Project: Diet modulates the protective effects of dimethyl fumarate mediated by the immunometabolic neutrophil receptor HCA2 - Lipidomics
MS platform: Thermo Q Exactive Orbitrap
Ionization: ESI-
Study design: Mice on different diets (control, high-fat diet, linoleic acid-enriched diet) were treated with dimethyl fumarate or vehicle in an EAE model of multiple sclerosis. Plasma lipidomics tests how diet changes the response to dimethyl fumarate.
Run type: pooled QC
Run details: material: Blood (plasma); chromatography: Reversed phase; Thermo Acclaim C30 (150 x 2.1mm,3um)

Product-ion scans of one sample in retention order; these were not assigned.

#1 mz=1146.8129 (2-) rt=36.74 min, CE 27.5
big peaks (>25%)	248.9618; 262.9763; 316.9468; 330.9646; 384.9379; 398.9514
mid-size peaks (5-25%)	168.8381; 171.6123; 206.1266; 209.9177; 243.7398; 297.8125; 303.9768; 334.4980; 854.5266

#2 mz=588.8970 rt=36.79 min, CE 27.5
big peaks (>25%)	91.9757; 112.9870
mid-size peaks (5-25%)	54.0810; 116.0255; 144.1356; 180.9742

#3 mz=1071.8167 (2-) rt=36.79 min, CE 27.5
big peaks (>25%)	162.5426; 205.4940; 229.6088; 248.9614; 311.8366; 1528.4625; 2133.4573

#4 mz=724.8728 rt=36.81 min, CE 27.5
big peaks (>25%)	91.9767; 365.1393; 366.7541
mid-size peaks (5-25%)	167.0892

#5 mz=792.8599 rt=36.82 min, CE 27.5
big peaks (>25%)	91.9735; 112.9874; 156.1051; 248.9608; 523.1113; 536.0323

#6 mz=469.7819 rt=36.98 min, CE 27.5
big peaks (>25%)	51.4061; 52.4675; 60.8340; 62.6634; 68.2698; 87.3658; 89.7273; 91.9754; 100.1023; 107.3627; 130.6969; 145.5293; 164.8750

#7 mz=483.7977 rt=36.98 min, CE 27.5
big peaks (>25%)	91.2694; 91.9746; 93.2373; 150.2238; 162.8748; 182.1563; 223.7320; 408.6271

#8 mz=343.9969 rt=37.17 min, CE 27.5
big peaks (>25%)	91.9756; 256.0153; 300.0051; 343.9955
mid-size peaks (5-25%)	72.9356; 75.9636
